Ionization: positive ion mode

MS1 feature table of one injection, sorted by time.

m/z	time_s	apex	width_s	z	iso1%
130.006	3	8.0e0	5	-	-
115.955	5	6.9e0	4	-	-
263.861	6	8.1e0	5	-	-
182.972	7	1.6e1	6	-	-
183.969	7	5.3e0	5	-	-
158.004	8	1.4e1	12	-	-
159.966	8	1.3e1	5	-	-
118.945	8	5.1e0	6	-	-
111.974	9	7.1e0	5	-	-
115.965	9	8.7e0	4	-	-
114.969	10	1.5e1	6	-	-
163.092	11	5.1e0	5	-	-
112.956	12	1.3e1	7	-	-
241.884	14	1.9e1	4	-	-
100.508	14	6.1e0	6	-	-
156.965	15	1.2e1	6	-	-
107.949	15	7.1e0	15	-	-
159.963	15	1.5e1	6	-	-
258.887	16	1.8e1	4	-	-
111.977	16	7.1e0	2	-	-
143.956	16	1.9e1	5	-	-
135.946	17	1.4e1	6	-	-
102.095	17	3.0e0	8	-	-
169.979	17	3.0e0	4	-	-
297.095	18	5.1e0	5	-	-
145.932	18	3.3e1	8	-	-
118.944	18	7.1e0	9	-	-
143.961	19	2.6e1	5	-	-
112.963	19	1.2e1	3	-	-
139.967	19	1.2e1	4	-	-
281.047	19	3.0e0	4	-	-
101.965	20	6.1e0	9	-	-
158.008	21	1.5e1	2	-	-
258.884	22	1.5e1	4	-	-
139.021	22	6.1e0	6	-	-
143.956	23	2.5e1	4	-	-
182.968	23	1.3e1	7	-	-
182.982	24	7.1e0	5	-	-
108.960	24	3.0e0	3	-	-
103.961	24	3.0e0	4	-	-
195.920	25	5.1e0	6	-	-
149.950	26	7.1e0	4	-	-
145.934	26	3.5e1	8	-	-
146.932	26	6.4e0	5	-	-
114.084	26	4.1e0	3	-	-
186.961	27	3.8e1	8	-	-
262.863	27	9.1e0	5	-	-
111.026	27	8.8e0	9	-	-
297.072	28	5.1e0	7	-	-
112.960	29	1.1e1	7	-	-
114.975	29	7.6e0	2	-	-
101.963	29	4.1e0	4	-	-
186.957	30	3.0e1	5	-	-
258.884	30	1.5e1	7	-	-
146.941	30	8.1e0	4	-	-
103.960	30	4.1e0	3	-	-
102.011	31	7.1e0	3	-	-
241.895	31	1.3e1	3	-	-
154.974	31	6.1e0	2	-	-
111.022	32	7.9e0	3	-	-
144.953	32	4.1e0	5	-	-
115.969	32	7.1e0	4	-	-
275.892	33	7.1e0	3	-	-
195.904	34	7.1e0	3	-	-
100.508	34	5.1e0	8	-	-
143.960	34	3.4e1	16	-	-
158.002	34	1.6e1	3	-	-
118.942	35	9.1e0	3	-	-
154.998	35	3.2e0	5	-	-
114.076	36	4.1e0	3	-	-
143.957	36	3.0e1	4	-	-
453.772	36	6.1e0	7	-	-
135.950	37	1.9e1	3	-	-
246.868	37	3.6e0	4	-	-
186.959	37	3.6e1	7	-	-
101.940	37	3.0e0	3	-	-
145.933	38	2.5e1	3	-	-
124.954	38	3.0e0	4	-	-
163.946	38	1.2e1	3	-	-
137.964	38	3.0e0	4	-	-
125.969	39	9.1e0	5	-	-
149.045	40	3.0e0	4	-	-
675.794	42	3.4e1	3	-	-
418.838	42	2.6e1	4	-	-
156.012	42	2.4e1	4	-	-
232.929	43	4.0e1	4	-	-
611.878	43	3.8e1	4	-	-
133.002	43	3.5e1	4	-	-
496.906	43	3.2e1	3	-	-
584.893	43	2.8e1	4	-	-
271.953	43	2.3e1	2	-	-
110.680	43	2.2e1	3	-	-
598.786	43	1.6e1	3	-	-
846.756	43	1.2e1	4	-	-
101.025	43	1.0e1	3	-	-
769.861	43	6.1e0	3	-	-
785.807	43	4.2e1	3	-	-
100.025	43	4.2e1	5	-	-
529.862	43	4.1e1	4	-	-
152.037	43	3.2e1	4	-	-
130.020	43	3.2e1	5	-	-
498.906	43	3.2e1	4	-	-
153.037	43	3.1e1	4	-	-
646.818	43	3.1e1	3	-	-
900.766	43	2.6e1	3	-	-
243.010	43	2.0e1	3	-	-
897.796	43	1.7e1	3	-	-
116.984	43	1.6e1	5	-	-
571.814	43	1.1e1	3	-	-
226.987	44	3.4e1	3	-	-
398.829	44	3.2e1	4	-	-
105.002	44	1.7e1	4	-	-
397.859	51	2.7e1	3	-	-
120.065	52	2.7e1	4	-	-
561.213	56	3.7e1	2	-	-
1080.252	56	3.6e1	3	-	-
134.044	56	3.5e1	4	-	-
109.028	56	3.3e1	2	-	-
115.038	56	2.6e1	3	-	-
577.109	56	1.9e1	4	-	-
708.214	57	3.5e1	3	-	-
697.214	57	3.2e1	2	-	-
157.015	57	2.9e1	5	-	-
1081.270	57	2.7e1	2	-	-
1141.240	57	3.6e1	4	-	-
775.133	58	4.1e1	6	-	-
275.995	58	4.0e1	3	-	-
837.120	58	3.4e1	6	-	-
451.056	58	3.1e1	7	-	-
414.039	58	2.7e1	7	-	-
1239.178	58	4.2e1	3	-	-
861.121	58	3.6e1	3	-	-
499.114	59	3.9e1	3	-	-
115.043	59	1.9e1	6	-	-
889.038	59	1.7e1	4	-	-
603.033	59	3.3e1	4	-	-
518.007	60	2.6e1	3	-	-
174.889	60	2.1e1	2	-	-
361.935	60	1.4e1	4	-	-
205.956	60	1.2e1	2	-	-
565.053	60	3.7e1	3	-	-
501.037	60	1.6e1	5	-	-
805.157	60	1.4e1	5	-	-
652.917	60	1.4e1	4	-	-
113.966	61	1.3e1	5	-	-
203.052	61	6.1e0	2	-	-
530.058	62	2.1e1	4	-	-
138.057	62	1.9e1	3	-	-
433.018	62	2.3e1	9	-	-
531.064	63	3.3e1	9	-	-
322.969	63	1.6e1	3	-	-
134.046	63	1.6e1	3	-	-
303.027	63	1.1e1	4	-	-
205.954	63	2.5e1	5	-	-
143.035	63	2.0e1	12	-	-
244.986	63	1.7e1	4	-	-
115.037	64	1.6e1	6	-	-
369.008	65	1.6e1	5	-	-
202.947	65	5.1e0	6	-	-
324.970	65	1.4e1	4	-	-
169.015	66	3.3e1	11	-	-
368.000	66	2.4e1	5	-	-
391.978	66	1.4e1	6	-	-
544.121	66	1.1e1	2	-	-
128.955	66	8.4e0	3	-	-
125.023	66	1.2e1	4	-	-
321.964	67	3.4e1	6	-	-
185.006	67	1.2e1	5	-	-
175.016	67	7.3e0	4	-	-
102.053	68	1.1e1	5	-	-
213.963	68	6.1e0	4	-	-
333.959	68	1.9e1	4	-	-
138.052	68	1.2e1	6	-	-
128.037	68	1.0e1	3	-	-
393.989	70	2.6e1	4	-	-
139.040	70	1.1e1	6	-	-
116.074	70	9.1e0	3	-	-
126.966	70	5.4e0	3	-	-
130.973	70	1.2e1	4	-	-
369.016	70	8.1e0	4	-	-
185.947	70	7.2e0	6	-	-
378.941	71	4.1e0	4	-	-
487.029	71	8.4e0	5	-	-
314.987	72	9.1e0	4	-	-
602.076	72	7.1e0	4	-	-
387.913	72	6.1e0	5	-	-
113.029	72	6.1e0	6	-	-
452.994	72	6.1e0	2	-	-
130.051	72	3.2e1	5	-	-
396.030	72	2.6e1	4	-	-
407.000	72	1.2e1	3	-	-
127.040	72	1.1e1	5	-	-
157.013	73	2.5e1	7	-	-
101.019	73	6.1e0	9	-	-
128.951	74	2.3e1	5	-	-
465.992	74	9.3e0	5	-	-
396.040	75	2.6e1	3	-	-
543.098	75	2.1e1	6	-	-
275.987	75	2.1e1	5	-	-
383.077	75	2.0e1	7	-	-
